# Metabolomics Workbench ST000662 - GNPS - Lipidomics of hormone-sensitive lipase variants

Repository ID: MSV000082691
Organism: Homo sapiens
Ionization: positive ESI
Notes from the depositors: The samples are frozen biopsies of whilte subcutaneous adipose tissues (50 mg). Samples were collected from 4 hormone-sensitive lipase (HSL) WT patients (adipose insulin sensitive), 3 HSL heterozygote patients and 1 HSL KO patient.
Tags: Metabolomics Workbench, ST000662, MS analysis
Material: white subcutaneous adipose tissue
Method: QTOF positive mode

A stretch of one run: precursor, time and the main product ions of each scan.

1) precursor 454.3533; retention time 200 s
149.023   9, 301.142   8, 341.275   10, 349.310   17, 377.305   7, 395.322   5, 413.267   100, 419.347   9, 437.328   14, 454.355   61

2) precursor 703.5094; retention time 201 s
184.073   5, 251.126   3, 363.251   81, 509.303   11, 616.173   6, 617.180   4, 644.212   8, 645.207   12, 694.998   3, 703.508   100

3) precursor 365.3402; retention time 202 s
161.046   16, 195.036   8, 229.105   15, 264.136   9, 281.199   7, 282.147   9, 297.166   5, 333.278   7, 347.278   6, 365.341   100

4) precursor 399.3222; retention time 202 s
57.071   2, 59.064   100, 83.053   2, 175.015   6, 199.073   8, 211.205   2, 232.982   3, 299.163   4, 338.972   6, 399.322   38

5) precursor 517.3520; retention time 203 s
323.221   7, 417.252   12, 425.308   6, 426.312   9, 457.285   13, 473.356   9, 473.370   11, 485.334   8, 499.337   6, 517.347   100

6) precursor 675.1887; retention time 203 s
195.038   2, 498.150   3, 556.169   2, 558.168   4, 571.181   5, 614.182   2, 615.185   35, 616.180   22, 617.180   100, 675.193   21

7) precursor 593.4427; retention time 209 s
89.061   5, 133.086   9, 177.112   6, 195.036   3, 221.137   3, 341.343   2, 458.789   2, 584.930   21, 585.433   6, 593.444   100

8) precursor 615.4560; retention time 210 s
89.062   5, 133.087   4, 497.154   9, 498.152   14, 556.172   45, 557.163   91, 598.399   5, 606.945   16, 607.447   6, 615.458   100

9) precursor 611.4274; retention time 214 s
59.063   17, 311.292   5, 312.296   8, 355.072   3, 551.284   3, 593.191   4, 593.350   5, 593.446   4, 594.457   4, 611.430   100

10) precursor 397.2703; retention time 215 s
59.065   7, 127.086   6, 149.024   25, 150.027   11, 277.026   11, 315.302   5, 323.227   44, 341.240   11, 380.209   7, 397.272   100

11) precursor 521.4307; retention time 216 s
59.064   38, 195.037   4, 317.218   3, 427.352   3, 461.260   4, 461.362   7, 479.369   3, 503.385   3, 503.421   23, 521.430   100

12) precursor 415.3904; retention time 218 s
59.064   100, 151.076   10, 195.035   10, 221.128   12, 355.114   12, 379.337   15, 380.324   11, 383.334   11, 397.344   21, 398.322   12

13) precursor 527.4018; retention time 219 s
89.061   8, 133.086   14, 177.111   9, 452.247   8, 467.354   8, 480.273   11, 495.303   26, 518.890   40, 519.397   16, 527.405   100

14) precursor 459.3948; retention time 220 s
59.064   75, 59.091   6, 149.132   5, 401.333   4, 417.333   6, 424.331   4, 424.362   16, 442.324   14, 442.378   10, 459.396   100

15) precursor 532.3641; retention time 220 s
59.065   14, 59.073   2, 59.080   2, 195.037   18, 195.103   4, 341.308   9, 435.364   16, 497.378   21, 532.364   100

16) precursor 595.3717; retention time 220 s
59.063   4, 116.971   9, 195.036   100, 401.195   17, 413.272   4, 427.354   4, 445.376   2, 461.369   2, 491.023   4, 535.320   2

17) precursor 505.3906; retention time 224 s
59.063   9, 59.069   9, 195.037   11, 311.252   13, 427.366   8, 447.353   20, 447.374   11, 487.418   11, 496.877   26, 505.394   100

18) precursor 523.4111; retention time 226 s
59.066   32, 195.035   9, 263.022   5, 312.299   14, 342.019   6, 433.380   3, 446.119   8, 463.255   6, 506.408   4, 523.412   100

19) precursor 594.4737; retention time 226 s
100.113   11, 195.038   4, 477.402   6, 487.061   13, 534.264   6, 534.313   8, 536.320   4, 576.420   5, 577.318   6, 594.471   100

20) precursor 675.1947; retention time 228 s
498.150   2, 555.150   2, 557.164   2, 558.169   5, 571.181   7, 614.186   3, 615.185   31, 616.178   25, 617.181   100, 675.195   26

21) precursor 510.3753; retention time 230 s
153.055   19, 184.074   10, 415.327   7, 417.335   24, 433.331   72, 459.346   16, 475.367   6, 492.301   8, 493.354   7, 510.369   100

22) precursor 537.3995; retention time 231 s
151.039   14, 153.052   7, 357.313   6, 365.233   5, 379.249   5, 399.327   5, 417.337   66, 477.359   100, 493.325   5, 519.368   34

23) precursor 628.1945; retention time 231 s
223.063   29, 267.000   17, 281.049   18, 341.017   19, 355.070   87, 371.102   100, 429.090   15, 439.343   19, 445.122   24, 628.197   71

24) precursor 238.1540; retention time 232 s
84.083   17, 114.952   8, 116.968   100, 117.972   53, 134.979   9, 154.099   11, 195.037   44, 196.040   79, 196.143   13, 238.155   36

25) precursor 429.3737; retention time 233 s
59.063   5, 116.968   7, 165.091   100, 179.109   5, 195.037   17, 205.123   8, 235.182   14, 329.008   8, 371.055   40, 429.372   94

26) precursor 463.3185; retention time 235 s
151.077   6, 165.091   5, 166.087   7, 189.088   6, 203.107   8, 204.111   5, 418.378   5, 428.363   16, 445.388   100, 463.321   79

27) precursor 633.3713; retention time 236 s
195.036   44, 498.152   48, 555.153   19, 556.157   13, 560.153   17, 571.179   66, 573.158   11, 615.168   28, 616.179   100, 633.369   15

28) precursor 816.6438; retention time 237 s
133.087   2, 184.073   18, 301.141   4, 413.268   46, 716.488   2, 798.560   12, 799.615   8, 799.644   2, 814.001   4, 816.640   100

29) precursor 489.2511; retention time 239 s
99.091   3, 160.990   11, 169.089   6, 204.982   26, 265.002   3, 273.117   10, 317.107   75, 335.117   8, 377.126   16, 489.253   100

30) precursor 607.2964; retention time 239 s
116.969   1, 195.035   3, 217.018   55, 301.141   4, 411.967   1, 413.268   100, 607.295   43

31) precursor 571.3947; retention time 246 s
59.066   2, 377.322   3, 383.332   5, 413.270   12, 494.390   2, 498.149   9, 498.178   2, 530.305   2, 556.158   6, 571.400   100

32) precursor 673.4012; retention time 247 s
116.969   8, 195.036   100, 614.181   24, 615.186   47, 616.177   24, 632.175   26, 636.012   7, 638.466   9, 655.132   17, 673.402   80

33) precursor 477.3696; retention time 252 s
59.063   57, 195.035   5, 258.185   2, 417.160   2, 417.283   3, 417.335   4, 435.342   2, 459.350   3, 460.284   2, 477.365   100

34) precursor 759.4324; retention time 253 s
116.968   6, 184.074   11, 185.076   2, 195.036   100, 371.058   5, 565.080   2, 565.403   6, 699.605   2, 741.562   23, 759.436   87

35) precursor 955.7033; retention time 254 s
175.133   2, 233.173   3, 616.178   7, 617.180   15, 674.509   3, 732.555   2, 790.596   2, 895.568   4, 947.196   4, 955.711   100

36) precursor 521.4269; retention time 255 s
59.064   16, 195.035   7, 223.062   3, 416.359   2, 461.286   7, 461.363   11, 463.379   5, 503.365   3, 503.393   4, 521.431   100

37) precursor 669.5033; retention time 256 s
59.064   6, 195.037   5, 353.274   4, 475.333   2, 486.427   14, 609.240   3, 609.360   3, 610.418   20, 616.175   20, 669.503   100

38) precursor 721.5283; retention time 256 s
59.065   68, 377.274   45, 383.297   53, 467.367   18, 468.365   18, 527.402   74, 616.164   26, 617.178   100, 661.161   22, 661.401   22

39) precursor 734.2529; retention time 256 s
557.162   3, 594.166   3, 616.075   1, 616.179   100, 638.157   11, 656.175   2, 674.146   1, 674.230   20, 734.256   8

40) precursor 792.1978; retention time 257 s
519.448   2, 598.168   15, 616.176   2, 616.208   1, 674.187   3, 732.253   1, 749.418   1, 760.516   3, 775.581   1, 792.192   100

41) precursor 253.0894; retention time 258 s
59.064   47, 88.938   3, 114.952   4, 116.969   84, 134.979   7, 152.989   3, 195.036   100, 253.089   12

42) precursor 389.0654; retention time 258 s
116.969   33, 134.979   5, 152.989   3, 195.037   100, 329.008   2, 371.056   17, 389.066   6

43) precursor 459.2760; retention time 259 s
59.064   3, 265.167   4, 377.275   100, 395.291   5, 403.217   4, 417.334   4, 418.305   9, 441.379   10, 442.392   4, 459.276   91

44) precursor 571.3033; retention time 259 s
59.061   6, 232.983   18, 283.226   6, 377.279   6, 413.262   20, 498.150   37, 511.232   10, 513.407   5, 556.160   22, 571.303   100

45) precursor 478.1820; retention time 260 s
59.063   26, 223.064   23, 267.001   20, 281.051   50, 297.081   24, 355.070   51, 371.102   65, 377.273   100, 443.350   19, 478.175   15

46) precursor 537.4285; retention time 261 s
59.063   26, 195.034   3, 223.062   2, 417.330   2, 436.320   3, 477.281   7, 519.404   3, 519.422   3, 520.129   3, 537.427   100

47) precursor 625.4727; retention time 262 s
59.063   10, 195.036   18, 237.084   11, 431.122   5, 431.389   4, 547.376   5, 565.358   3, 565.383   3, 607.448   8, 625.474   100

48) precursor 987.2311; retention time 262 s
599.169   4, 617.185   2, 792.196   14, 793.199   100, 987.227   32

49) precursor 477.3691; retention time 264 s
59.064   19, 374.276   6, 376.289   37, 376.336   2, 394.301   5, 417.336   3, 436.310   100, 454.322   2, 459.359   2, 477.367   35

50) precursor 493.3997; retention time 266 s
58.894   2, 59.063   79, 155.105   2, 195.036   4, 261.195   2, 339.336   4, 433.368   3, 452.287   5, 475.345   3, 493.401   100

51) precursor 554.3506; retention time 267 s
217.017   100, 360.323   4, 371.099   4, 416.321   3, 436.314   3, 477.356   5, 478.361   13, 494.270   3, 536.285   3, 554.359   30

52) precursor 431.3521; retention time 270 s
116.968   12, 167.070   24, 175.076   3, 195.035   27, 207.101   4, 237.083   43, 385.349   3, 389.341   3, 413.343   4, 431.352   100

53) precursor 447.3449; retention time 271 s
139.039   8, 165.093   9, 177.092   21, 181.050   18, 195.035   13, 387.363   24, 401.375   9, 411.365   9, 429.374   99, 447.350   100

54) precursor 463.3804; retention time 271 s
138.092   5, 177.092   5, 179.071   5, 403.359   9, 417.393   7, 427.358   9, 428.366   8, 445.385   100, 446.369   6, 463.386   100

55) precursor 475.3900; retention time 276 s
59.064   28, 151.074   4, 191.113   2, 195.035   6, 415.354   4, 417.284   2, 440.329   2, 457.341   4, 458.368   5, 475.389   100

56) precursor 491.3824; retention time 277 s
59.064   33, 167.072   6, 195.039   9, 378.191   3, 431.242   5, 431.350   42, 433.360   12, 435.261   3, 473.435   4, 491.380   100

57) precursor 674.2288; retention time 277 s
441.987   1, 467.374   1, 555.170   1, 557.164   5, 614.182   41, 616.178   100, 638.171   1, 674.231   22

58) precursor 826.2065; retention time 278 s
184.074   2, 572.152   1, 614.160   5, 616.175   7, 631.170   1, 632.172   87, 648.168   2, 808.199   2, 808.581   4, 826.203   100

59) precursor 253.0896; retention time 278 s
59.064   49, 59.089   1, 88.938   3, 114.952   4, 116.969   86, 134.979   7, 152.989   3, 195.037   100, 253.090   12

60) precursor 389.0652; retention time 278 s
116.969   34, 134.979   5, 152.989   3, 195.037   100, 329.008   2, 371.056   18, 389.065   6

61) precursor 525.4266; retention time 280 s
59.063   58, 59.082   9, 165.086   6, 225.011   7, 331.206   8, 430.378   12, 448.397   5, 465.334   14, 490.387   33, 525.426   100

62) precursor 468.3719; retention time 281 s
59.063   11, 151.075   9, 189.090   5, 205.119   7, 391.325   10, 410.318   100, 426.306   6, 427.288   9, 451.379   32, 468.370   92

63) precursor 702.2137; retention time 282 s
184.074   21, 355.069   48, 369.227   61, 371.101   40, 429.089   47, 445.120   38, 453.358   37, 467.372   33, 667.511   21, 702.213   100

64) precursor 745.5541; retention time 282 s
59.064   8, 184.074   4, 339.292   3, 429.375   3, 616.173   5, 685.455   4, 710.529   5, 727.327   2, 727.506   3, 745.551   100

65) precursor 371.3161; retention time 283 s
59.063   10, 116.968   52, 129.055   20, 134.979   10, 147.066   8, 184.856   9, 195.036   100, 268.951   14, 310.999   18, 329.008   29

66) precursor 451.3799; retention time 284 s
59.064   16, 177.091   20, 187.036   98, 251.168   12, 335.263   14, 391.326   25, 416.357   17, 433.367   20, 434.324   26, 451.377   100

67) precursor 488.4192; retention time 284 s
59.064   16, 165.092   22, 166.093   8, 177.091   10, 189.091   7, 191.106   7, 203.108   19, 204.111   13, 428.362   100, 446.372   55

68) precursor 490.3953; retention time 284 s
59.066   13, 100.115   7, 195.035   6, 429.361   8, 430.371   13, 431.352   11, 448.378   7, 449.335   5, 473.313   5, 490.402   100

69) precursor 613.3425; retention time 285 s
59.066   1, 116.968   7, 134.981   2, 195.036   100, 311.311   1, 488.059   5, 553.923   1, 613.349   35

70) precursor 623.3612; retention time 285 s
59.063   4, 116.967   8, 195.036   100, 371.059   20, 429.337   2, 467.375   19, 489.213   3, 547.526   5, 563.421   4, 605.477   8

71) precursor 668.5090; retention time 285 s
277.217   46, 295.225   42, 321.279   63, 335.258   94, 339.290   100, 353.267   64, 369.228   73, 395.245   54, 479.374   45, 493.389   37

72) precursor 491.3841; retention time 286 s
59.064   82, 116.966   2, 125.060   7, 195.036   10, 371.239   3, 431.252   2, 431.355   4, 432.215   3, 473.488   2, 491.384   100

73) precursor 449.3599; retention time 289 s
59.063   73, 125.060   6, 151.079   5, 389.307   14, 389.345   11, 407.376   6, 416.366   20, 431.355   7, 431.387   17, 449.356   100

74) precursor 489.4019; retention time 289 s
59.064   14, 165.092   6, 429.365   30, 431.353   11, 447.374   11, 456.363   10, 471.335   5, 471.401   5, 487.882   6, 489.402   100

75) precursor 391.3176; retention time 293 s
57.073   2, 71.088   3, 113.133   2, 121.029   2, 149.023   100, 167.034   12, 195.035   2, 197.042   1, 261.149   2, 279.159   6

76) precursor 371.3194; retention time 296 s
116.968   61, 129.054   15, 134.978   6, 184.856   6, 195.036   100, 268.949   17, 310.999   15, 329.008   31, 353.043   12, 371.320   14

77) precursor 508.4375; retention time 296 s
195.036   6, 314.154   7, 314.338   6, 448.387   7, 448.993   11, 463.373   12, 466.417   5, 490.300   7, 506.721   7, 508.435   100

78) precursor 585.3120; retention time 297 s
59.065   2, 116.968   7, 152.990   4, 195.036   100, 196.043   3, 373.060   3, 511.365   6, 544.364   5, 544.395   5, 567.435   5

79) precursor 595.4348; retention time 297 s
59.063   10, 59.071   4, 195.033   6, 401.195   50, 533.651   4, 535.317   15, 540.300   4, 559.500   5, 578.416   5, 595.441   100

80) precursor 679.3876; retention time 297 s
184.074   69, 185.077   15, 186.079   19, 217.018   63, 485.124   11, 485.362   32, 617.190   6, 618.186   21, 619.184   100, 679.390   43

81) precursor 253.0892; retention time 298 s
59.065   48, 88.938   3, 114.953   4, 116.969   90, 134.979   6, 152.990   3, 195.037   100, 253.089   11

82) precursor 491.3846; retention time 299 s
59.063   94, 59.092   1, 125.060   3, 195.035   6, 325.277   2, 431.178   8, 431.345   9, 431.386   5, 433.359   12, 491.387   100

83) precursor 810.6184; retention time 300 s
557.164   5, 558.166   1, 615.214   1, 616.177   68, 617.180   100, 750.472   1

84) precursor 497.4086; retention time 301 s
59.064   4, 69.048   14, 163.107   4, 165.092   25, 404.360   6, 420.356   5, 429.377   4, 446.378   8, 456.301   12, 497.410   100

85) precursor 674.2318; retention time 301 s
441.994   1, 557.165   4, 614.182   24, 616.177   100, 674.230   21

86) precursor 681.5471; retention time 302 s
195.038   1, 467.378   2, 468.478   2, 474.472   2, 498.486   17, 614.175   2, 616.179   5, 622.482   31, 664.459   2, 681.552   100

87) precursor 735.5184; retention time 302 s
184.074   2, 430.376   2, 558.172   4, 616.177   15, 617.182   100, 638.448   3, 675.235   20, 677.550   9, 697.523   6, 697.562   3

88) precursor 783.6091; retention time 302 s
59.065   4, 184.072   4, 515.467   2, 616.180   3, 639.455   3, 655.158   1, 698.534   10, 765.564   9, 773.516   2, 783.608   100

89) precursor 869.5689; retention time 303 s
184.074   23, 598.171   9, 616.191   5, 675.542   100, 675.963   7, 697.539   4, 792.190   3, 809.485   7, 809.523   4, 809.563   4

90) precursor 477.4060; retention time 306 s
59.064   48, 153.055   21, 195.036   3, 394.225   3, 417.156   3, 417.337   3, 419.353   100, 432.351   2, 435.351   4, 445.366   3

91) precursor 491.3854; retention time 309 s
59.063   100, 101.115   2, 165.092   3, 166.094   2, 195.038   9, 431.355   2, 431.383   4, 433.357   5, 473.438   2, 491.383   98

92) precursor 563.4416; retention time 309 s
59.064   35, 195.038   3, 427.367   3, 445.371   3, 487.383   12, 504.258   2, 505.378   3, 529.893   4, 545.499   3, 563.444   100

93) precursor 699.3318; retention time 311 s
195.036   9, 499.157   6, 522.144   17, 580.141   6, 595.175   24, 638.158   7, 639.163   100, 656.185   5, 657.178   10, 681.409   5

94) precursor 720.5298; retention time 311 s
184.074   2, 461.792   2, 500.486   10, 518.496   8, 616.181   16, 680.430   3, 690.998   7, 691.500   2, 718.251   2, 720.537   100

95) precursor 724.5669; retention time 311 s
146.982   2, 501.490   2, 540.477   11, 541.479   63, 664.470   10, 665.473   100, 722.230   2

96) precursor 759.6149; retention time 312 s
184.073   41, 185.076   1, 618.516   5, 683.556   1, 701.561   100, 741.560   5

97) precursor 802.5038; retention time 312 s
184.074   10, 185.076   2, 493.386   2, 607.513   2, 617.526   2, 691.548   2, 723.544   4, 742.517   3, 784.586   13, 802.505   100

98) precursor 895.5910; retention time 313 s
184.073   21, 615.506   2, 683.549   4, 701.559   100, 724.556   1, 802.489   5, 835.445   2, 860.640   1, 877.574   1, 895.585   24

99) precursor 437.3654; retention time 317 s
59.064   5, 171.063   35, 269.175   5, 283.194   4, 325.224   5, 395.228   4, 395.317   17, 419.349   13, 420.323   5, 437.362   100

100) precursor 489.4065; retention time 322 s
59.065   51, 167.070   2, 429.371   2, 431.352   12, 487.862   2, 489.406   100
